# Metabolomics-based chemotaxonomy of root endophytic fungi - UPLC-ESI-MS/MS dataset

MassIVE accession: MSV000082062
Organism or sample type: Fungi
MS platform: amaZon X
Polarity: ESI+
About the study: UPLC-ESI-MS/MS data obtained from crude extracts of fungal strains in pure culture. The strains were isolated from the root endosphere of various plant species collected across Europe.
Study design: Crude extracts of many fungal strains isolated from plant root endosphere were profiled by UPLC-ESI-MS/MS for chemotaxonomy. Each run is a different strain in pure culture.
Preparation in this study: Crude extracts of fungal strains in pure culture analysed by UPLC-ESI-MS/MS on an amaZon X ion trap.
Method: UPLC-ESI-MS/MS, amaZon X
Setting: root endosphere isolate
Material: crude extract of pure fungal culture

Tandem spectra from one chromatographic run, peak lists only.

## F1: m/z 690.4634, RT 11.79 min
[218.0226 7, 232.0693 14, 236.0482 3, 250.0680 5, 336.0757 41, 337.1364 6, 350.1295 100, 351.1130 19, 352.0952 3, 354.1069 6, 368.1242 6, 369.2044 3, 463.1881 30, 464.1619 9, 465.1670 3, 477.2579 16, 478.1790 3, 481.2904 2, 563.2134 97, 564.1663 17, 565.1870 3, 576.2750 2, 577.2372 51, 578.2587 12, 579.1754 3, 671.2966 2]

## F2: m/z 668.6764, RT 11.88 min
[196.0728 20, 200.1186 7, 210.0726 100, 211.1142 10, 214.1180 16, 228.0742 25, 229.1036 4, 328.1544 4, 441.2216 14, 442.1919 4, 455.2373 13, 459.1544 3, 472.7890 2, 541.2217 23, 542.2489 11, 555.2561 8, 556.2836 3, 640.3377 7, 641.2795 4]

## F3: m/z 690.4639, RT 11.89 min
[218.0525 10, 232.0319 20, 232.9571 4, 233.1573 2, 236.0510 3, 250.0800 5, 336.1179 48, 337.1137 7, 350.1175 97, 351.1189 17, 352.2028 5, 354.0670 5, 368.1505 13, 369.0997 3, 463.2107 32, 464.1661 7, 477.2426 12, 478.2536 6, 563.2474 100, 564.2234 22, 565.2619 2, 577.2200 57, 578.1912 13, 671.2994 2]

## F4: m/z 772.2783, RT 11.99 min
[311.2094 39, 451.1467 43, 482.7189 25, 497.1387 59, 498.0838 21, 498.9918 24, 500.1931 100, 502.9282 49, 512.9457 31, 514.2722 36, 521.4913 32, 535.1780 25, 538.8347 31, 546.0222 28, 565.7092 17, 573.8013 68, 576.3974 18, 595.8365 29, 610.8362 44, 611.7092 23, 668.1159 86, 669.2158 31, 696.1783 31, 698.1208 21, 724.2866 38, 725.1289 64, 725.6818 31, 726.2679 85]

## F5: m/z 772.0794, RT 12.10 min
[214.0222 73, 321.3660 72, 343.0790 47, 356.1116 3, 487.0833 9, 496.0483 100, 497.0847 42, 498.0973 24, 499.2390 7, 499.9586 8, 510.2520 15, 511.1124 28, 512.0644 44, 513.0628 49, 514.1117 13, 516.1152 18, 522.9280 20, 538.7723 9, 594.3340 12, 611.3341 13, 640.2407 24, 696.0842 32, 699.1805 14, 720.0218 32, 724.2979 3, 725.3688 25, 726.2487 39]

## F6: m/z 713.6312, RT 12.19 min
[196.1318 3, 210.0984 18, 211.1434 2, 214.0272 3, 228.0602 7, 441.2820 4, 455.2272 2, 459.1890 2, 541.2827 3, 542.2273 2, 640.3311 4, 668.3356 100, 669.2884 30, 670.3050 3]

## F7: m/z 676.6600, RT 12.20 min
[196.0683 3, 210.0991 6, 218.0572 14, 232.0967 4, 236.0944 3, 336.1070 100, 337.0982 14, 338.1222 5, 350.1199 42, 351.1411 6, 352.0691 3, 354.1183 5, 368.1880 6, 449.1851 16, 450.2021 2, 463.2381 29, 464.1928 6, 465.1613 2, 481.2245 3, 549.2120 50, 550.2082 12, 563.2658 96, 564.2534 27, 565.2378 4, 667.9091 3, 668.3746 51, 669.3184 25]

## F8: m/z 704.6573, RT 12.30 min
[232.0632 17, 233.1222 2, 250.0541 3, 350.1431 98, 351.1291 17, 368.1868 8, 477.2523 33, 478.1891 5, 495.2010 2, 577.2310 100, 578.2102 26, 579.1589 2]

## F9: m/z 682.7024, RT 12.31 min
[200.0797 8, 210.1208 100, 211.0933 12, 228.0891 39, 229.0837 5, 328.1620 3, 455.2120 19, 456.2871 5, 473.0905 6, 555.2589 29, 556.2410 10, 654.3317 9, 655.3287 2]

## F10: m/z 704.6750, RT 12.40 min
[210.1712 3, 232.0988 15, 233.0115 3, 250.0638 5, 350.1064 100, 351.1427 18, 352.0851 3, 368.0992 12, 477.2040 27, 478.2362 9, 577.2295 98, 578.2506 29, 579.1896 5, 590.2190 3]

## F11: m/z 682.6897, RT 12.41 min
[200.1407 4, 210.0905 100, 211.1435 12, 228.0487 35, 229.0688 2, 328.1566 4, 455.2357 19, 456.2148 3, 473.1044 4, 555.2374 25, 556.2952 8, 654.1850 7, 654.3525 3]

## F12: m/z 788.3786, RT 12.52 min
[271.9924 37, 347.1155 24, 453.1778 5, 507.2092 49, 512.1782 11, 513.1360 100, 514.0211 32, 514.9283 25, 531.2390 15, 537.0950 28, 553.0488 3, 554.6450 5, 580.3910 4, 592.3067 22, 713.2388 7, 739.8615 3, 742.2402 28, 744.1475 39, 769.5866 17]

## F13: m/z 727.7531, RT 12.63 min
[210.0741 27, 211.0516 2, 228.0633 12, 455.2724 7, 473.2013 2, 555.2465 6, 556.2563 2, 681.5413 2, 682.3176 100, 683.3171 36, 684.3395 4]

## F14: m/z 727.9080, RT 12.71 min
[210.0982 22, 211.0778 3, 228.1019 10, 455.2368 4, 555.2123 4, 556.2482 3, 681.7410 3, 682.3645 100, 683.2762 36, 684.3105 3]

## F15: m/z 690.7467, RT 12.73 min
[210.1395 6, 211.1355 3, 218.0724 6, 232.0995 13, 250.0531 4, 336.0945 44, 337.1159 12, 350.1357 82, 351.1694 13, 352.1035 4, 354.1027 6, 368.1546 10, 463.2267 25, 464.1550 6, 477.2529 17, 478.2152 3, 481.2394 3, 495.1876 2, 561.4338 3, 563.2368 100, 564.2313 21, 565.2222 6, 577.2349 58, 578.2755 13, 682.3059 31, 683.3005 17]

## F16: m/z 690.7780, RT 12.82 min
[210.1036 3, 218.0791 8, 228.1055 4, 232.1104 19, 237.1062 2, 250.0990 4, 254.0102 2, 336.0955 38, 337.0284 5, 350.1177 88, 351.1147 20, 352.1577 4, 354.1151 7, 368.1220 16, 463.2103 30, 464.1303 9, 465.3279 3, 477.2202 13, 478.2352 4, 481.1699 3, 563.2338 100, 564.2499 25, 565.2677 2, 577.2164 46, 578.1925 17, 579.3429 3, 682.3109 17, 683.3598 7]

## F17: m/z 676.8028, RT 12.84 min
[210.1277 2, 218.0303 16, 232.0505 9, 233.0782 2, 236.0754 3, 336.0875 72, 337.1038 13, 338.1458 4, 350.1004 36, 351.0664 9, 354.0975 5, 368.1757 4, 449.2300 13, 450.0500 2, 450.2417 3, 463.1838 29, 464.1367 4, 482.2286 2, 549.1932 36, 550.2056 10, 563.2336 100, 564.2292 25, 565.1281 4, 576.2001 3, 668.3647 2]

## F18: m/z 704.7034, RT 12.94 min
[210.1407 2, 232.0706 16, 250.1056 3, 350.1478 91, 351.1159 19, 352.1389 4, 368.1358 12, 369.1238 3, 477.2327 27, 478.1988 5, 495.2505 4, 577.2506 100, 578.2449 28, 579.1744 2, 591.2937 3]

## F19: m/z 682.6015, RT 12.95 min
[200.1038 8, 210.0968 100, 211.0458 8, 224.0581 3, 228.0815 32, 229.0716 5, 328.1421 4, 426.8969 3, 455.2324 20, 456.2272 5, 554.7820 2, 555.2750 39, 556.2985 9, 654.2421 5, 677.3363 5]

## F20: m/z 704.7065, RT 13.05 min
[232.0848 13, 233.0572 2, 250.0788 3, 350.1403 90, 351.1402 20, 352.1561 3, 368.1232 12, 477.2367 25, 478.2371 8, 577.2426 100, 578.2204 25, 579.2357 5]

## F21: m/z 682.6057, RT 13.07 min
[200.0936 3, 210.1087 100, 211.1055 9, 224.1047 3, 228.0875 35, 229.1345 4, 328.2089 4, 455.2106 19, 456.1923 5, 555.2478 32, 556.2676 11, 654.3679 5, 676.3213 36, 677.3161 47, 678.3313 16, 679.3099 3]

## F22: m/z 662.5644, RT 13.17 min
[218.0320 11, 219.1138 2, 236.0727 4, 336.1047 89, 337.0875 16, 338.0800 3, 354.0797 6, 449.1632 28, 450.2586 6, 467.2652 2, 549.2198 100, 550.2019 22, 551.2394 4]

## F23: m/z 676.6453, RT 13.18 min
[218.0764 10, 232.0537 8, 236.0540 6, 336.1039 100, 337.1083 16, 338.1998 3, 350.1384 45, 351.1511 12, 352.0895 3, 354.1180 13, 355.1029 3, 368.1111 5, 449.1273 17, 450.1327 3, 463.2215 25, 464.2112 6, 481.1808 4, 549.2111 51, 550.2241 9, 563.2432 93, 564.2272 22, 565.1577 3]

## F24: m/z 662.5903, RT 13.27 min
[218.0607 10, 236.0422 3, 336.0870 85, 337.0946 22, 338.1143 4, 354.1058 7, 355.1428 3, 449.1586 31, 450.1885 8, 467.2275 2, 549.2239 100, 550.2011 24, 551.1764 3]

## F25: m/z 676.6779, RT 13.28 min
[218.0371 10, 232.0704 4, 236.0093 3, 336.1103 82, 337.1059 15, 338.1385 2, 350.1236 39, 351.1520 9, 352.1033 2, 354.1161 9, 355.1783 2, 368.1606 5, 449.1687 14, 463.1902 23, 464.2124 5, 465.1676 2, 549.2103 39, 550.2332 14, 563.2491 100, 564.2347 26, 565.1292 4, 576.2423 3]

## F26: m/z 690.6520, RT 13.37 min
[210.1244 3, 218.0367 7, 232.0835 14, 235.9913 3, 250.1322 5, 268.0952 5, 336.1000 39, 337.1306 9, 350.1277 100, 351.0978 12, 352.1428 3, 354.1287 6, 368.1335 12, 369.1754 2, 463.2022 30, 464.2374 7, 477.2278 9, 478.1889 8, 481.1868 3, 495.1906 3, 563.2331 91, 564.2682 24, 565.2424 6, 577.2411 47, 578.1819 11, 579.2407 4]

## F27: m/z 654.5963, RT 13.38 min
[186.0067 12, 196.0209 72, 197.1073 6, 210.1034 100, 211.1142 7, 214.0790 70, 228.1068 18, 309.2286 30, 310.1887 6, 314.1145 9, 328.2137 5, 375.0853 7, 412.1239 5, 412.8647 5, 427.2268 21, 441.2297 27, 443.1738 4, 527.1796 27, 528.1909 8, 541.2216 41, 542.2256 12, 583.2726 4, 618.2723 4, 626.3043 13, 634.3045 4, 635.2495 16, 635.8231 4, 636.2914 20]

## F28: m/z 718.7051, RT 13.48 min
[232.0703 9, 233.0307 2, 246.0930 8, 247.1051 2, 250.0742 3, 264.0828 3, 350.1046 33, 351.1222 7, 364.1729 84, 365.1558 13, 366.1684 4, 368.1169 5, 382.1890 7, 477.2049 10, 478.2471 2, 491.2437 23, 492.2687 6, 493.2007 2, 509.2700 3, 591.2860 100, 592.2561 34, 593.2076 5, 605.2809 2, 674.3767 3]

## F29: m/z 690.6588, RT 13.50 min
[210.0910 4, 218.0169 7, 232.0477 12, 233.1129 3, 250.1129 5, 336.1078 47, 337.0759 12, 350.1342 97, 351.0911 19, 352.1220 3, 354.0757 4, 368.1394 12, 369.1295 4, 370.1306 2, 463.2428 25, 464.2219 7, 477.2680 13, 478.2481 3, 479.1504 2, 495.2899 3, 563.2152 100, 564.2743 26, 565.1373 3, 576.3446 4, 577.2348 52, 578.2382 12, 579.1761 3, 673.3348 2]

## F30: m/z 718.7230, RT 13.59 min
[232.0446 8, 246.0814 4, 264.0698 3, 340.9045 3, 350.1332 27, 351.0248 3, 351.2045 2, 364.1620 74, 365.1114 16, 368.1436 7, 382.1700 8, 477.2272 7, 478.3036 3, 491.2485 19, 492.1656 5, 591.2612 100, 592.2667 31, 593.2610 6]

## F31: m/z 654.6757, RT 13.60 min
[186.0379 5, 196.0633 65, 197.0953 8, 200.1216 8, 210.0775 100, 211.1742 10, 214.0681 46, 215.0790 3, 228.0577 23, 229.0826 7, 314.1266 4, 409.1488 3, 412.8890 3, 427.2614 10, 441.1779 31, 442.0576 5, 443.2481 3, 444.9469 4, 527.2346 22, 528.3570 3, 541.2065 39, 542.0198 4, 542.2399 7, 594.1949 3, 626.1973 13, 627.2739 3, 636.9338 3, 637.1426 5]

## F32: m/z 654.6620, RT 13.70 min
[186.0086 4, 196.0972 90, 197.0876 13, 200.0480 6, 210.0931 100, 211.0740 10, 214.0605 47, 215.0446 9, 228.0735 36, 229.0387 4, 314.1254 6, 328.1647 4, 427.1746 19, 428.2155 4, 441.1943 42, 442.2103 6, 459.1532 4, 527.2487 25, 528.1992 12, 541.2466 40, 542.2247 16, 626.3139 25, 627.1671 5, 635.6464 4, 638.3899 4, 648.2428 6, 649.3027 15, 650.2085 5]

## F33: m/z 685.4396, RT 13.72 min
[196.0456 14, 210.1949 4, 214.0914 4, 427.2063 2, 528.2082 3, 612.1765 2, 639.8085 4, 640.2631 100, 641.2869 30, 668.2958 46, 669.3069 19]

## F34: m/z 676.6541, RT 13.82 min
[218.0529 6, 232.0620 6, 235.9884 3, 250.1240 4, 336.0901 75, 337.1117 14, 350.1213 50, 351.0986 8, 352.0729 3, 354.1440 6, 368.0958 6, 449.2087 14, 463.1761 24, 464.1942 7, 481.1996 2, 549.2186 42, 550.2423 13, 563.2169 100, 564.1841 20, 565.2404 3, 617.3239 2]

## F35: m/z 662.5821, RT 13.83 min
[218.0522 10, 236.0196 3, 336.1343 88, 337.1101 19, 338.0935 3, 354.1674 5, 355.0563 3, 449.2006 34, 450.2173 8, 549.1924 100, 550.1883 25, 551.1844 6, 562.2645 2]

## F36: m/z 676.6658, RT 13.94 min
[218.1037 8, 219.0433 4, 232.0865 10, 236.0670 5, 336.0922 82, 337.0889 20, 350.1353 42, 351.1528 10, 354.0970 14, 368.1207 5, 449.2126 15, 450.1990 5, 463.2125 31, 464.2166 7, 549.2236 45, 550.1888 16, 563.1997 100, 564.1936 26, 565.0865 3, 565.2452 2]

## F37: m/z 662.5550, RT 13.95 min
[196.0786 3, 218.0867 11, 219.0767 3, 236.0133 4, 336.1202 92, 337.1271 14, 338.1222 4, 354.1268 6, 449.1751 23, 450.2258 6, 549.2142 100, 550.2161 28, 551.2161 4]

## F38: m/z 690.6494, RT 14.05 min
[218.0811 5, 232.0752 13, 250.0145 5, 336.1126 46, 337.1122 12, 350.1442 100, 351.1609 18, 352.1836 3, 354.1519 4, 368.1317 13, 463.1779 26, 464.1743 4, 465.1787 3, 477.2475 8, 478.2390 4, 563.2339 96, 564.2395 22, 565.2656 4, 576.2614 3, 577.2515 44, 578.2198 15, 579.1821 2, 653.3442 5]

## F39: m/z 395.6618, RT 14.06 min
[197.1329 4, 209.0663 4, 211.0229 3, 227.1264 4, 237.1443 5, 241.1009 8, 251.1344 25, 252.0846 5, 253.1569 11, 269.1196 32, 270.1873 7, 271.1467 11, 279.2550 4, 283.1477 5, 293.1536 36, 294.1498 12, 297.1009 9, 307.1645 23, 311.1719 100, 312.1861 14, 325.2107 20, 326.1791 5, 335.1683 7, 336.2196 4, 337.2118 4, 376.3165 11, 377.2380 81, 378.2135 24]

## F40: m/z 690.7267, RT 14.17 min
[218.0062 6, 232.0879 16, 250.0408 4, 251.0454 3, 336.1039 43, 337.1292 11, 350.1288 100, 351.1429 18, 352.0867 4, 354.1121 2, 368.1342 11, 369.1369 3, 463.1754 24, 464.1611 9, 477.2716 16, 478.2660 5, 495.1804 3, 563.2134 89, 564.2479 29, 565.2319 3, 577.1982 58, 578.2609 11, 643.2727 3]

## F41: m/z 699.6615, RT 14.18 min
[196.0598 5, 210.0603 12, 211.1025 2, 214.1055 5, 228.1283 2, 541.2375 3, 626.2040 3, 654.2919 100, 655.2474 34, 656.2500 9, 682.3269 7, 683.2214 3]

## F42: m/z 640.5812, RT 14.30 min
[186.0736 6, 196.0673 100, 197.0049 7, 210.0532 2, 214.0714 51, 215.0267 9, 232.1671 2, 312.2494 2, 313.1730 2, 314.0814 5, 328.2028 2, 339.1790 2, 343.1947 2, 427.2374 29, 428.1508 4, 429.1323 2, 444.7925 7, 446.0414 2, 492.1161 2, 527.2302 36, 528.1239 11, 594.0417 2, 612.2905 13, 613.4144 4, 620.5116 3, 621.3997 3, 623.4601 4]

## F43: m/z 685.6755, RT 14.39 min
[196.0443 15, 214.0973 6, 427.1916 5, 527.1660 3, 612.2089 3, 639.5672 3, 640.2762 100, 641.2304 32, 668.3170 27, 669.3187 10]

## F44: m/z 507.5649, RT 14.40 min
[155.0843 3, 194.9711 100, 196.0519 17, 229.0488 3, 243.1471 3, 251.0231 53, 252.0138 6, 254.2717 4, 254.9701 4, 262.0530 2, 313.1738 8, 381.2631 2, 392.3895 5, 393.3149 7, 394.4612 6, 448.3636 8, 460.2148 3, 463.3072 2, 467.2405 3, 476.2581 5, 488.2366 4, 488.7939 4, 489.2447 2, 490.3930 5, 490.9618 4, 491.3683 2, 497.6785 4, 503.0851 2]

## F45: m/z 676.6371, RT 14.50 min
[196.0766 4, 218.0829 7, 219.0471 2, 232.0424 3, 236.0652 4, 336.1144 78, 337.1457 14, 350.1232 43, 351.1047 11, 354.1183 7, 368.1059 4, 449.1913 11, 450.0829 3, 463.2081 23, 464.2372 8, 549.2103 35, 550.2228 12, 563.2224 100, 564.1942 20, 565.2642 5]

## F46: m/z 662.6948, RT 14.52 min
[196.0524 2, 218.0250 15, 236.0864 2, 336.1191 100, 337.1035 21, 354.1107 7, 355.1302 3, 449.2159 33, 450.1535 6, 489.3340 2, 549.1964 96, 550.2062 26, 551.2041 5]

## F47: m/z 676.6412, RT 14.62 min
[218.0511 14, 232.0824 9, 236.0795 2, 336.0877 94, 337.0897 20, 350.1257 49, 351.0837 7, 354.1143 8, 368.1580 8, 449.1746 20, 450.1667 5, 451.2319 2, 463.2033 35, 464.2046 8, 465.2047 2, 549.2167 48, 550.1519 10, 563.1885 100, 564.2418 28, 565.2197 4]

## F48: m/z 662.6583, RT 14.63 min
[196.0224 2, 218.0626 11, 336.1240 91, 337.0894 18, 338.1122 4, 354.1022 10, 449.1992 30, 450.2015 5, 467.2526 5, 477.1622 2, 489.3343 2, 549.2040 100, 550.1754 26, 551.1993 5]

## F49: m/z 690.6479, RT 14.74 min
[210.0504 2, 218.0453 2, 232.0826 11, 233.0893 3, 250.1082 3, 336.1103 45, 337.1208 6, 350.1297 81, 351.1653 22, 368.1509 11, 407.1160 3, 463.2106 28, 464.1733 6, 465.2034 3, 477.2071 11, 478.2816 3, 481.2249 3, 515.3170 5, 517.3148 6, 518.2856 2, 563.2336 100, 564.2171 21, 565.2291 4, 577.2386 52, 578.2333 15, 579.1855 3, 643.2707 2]

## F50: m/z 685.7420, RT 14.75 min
[196.0773 13, 214.0909 5, 427.2261 5, 445.1355 2, 513.3389 4, 527.2456 3, 612.1818 2, 640.2881 100, 641.2462 32, 642.2643 4, 668.3259 20, 669.2896 9]

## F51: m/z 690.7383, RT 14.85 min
[196.1462 2, 218.0407 6, 232.1018 19, 250.1401 3, 336.1326 40, 337.1712 7, 350.1323 88, 351.0744 21, 352.1130 5, 354.1594 4, 368.1375 13, 369.0746 3, 463.2007 36, 464.2090 4, 465.1559 2, 465.3217 2, 477.2238 15, 478.2047 7, 481.2262 2, 563.2284 100, 564.2351 27, 565.2807 5, 576.4332 2, 577.2400 60, 578.2122 11, 579.2317 4]
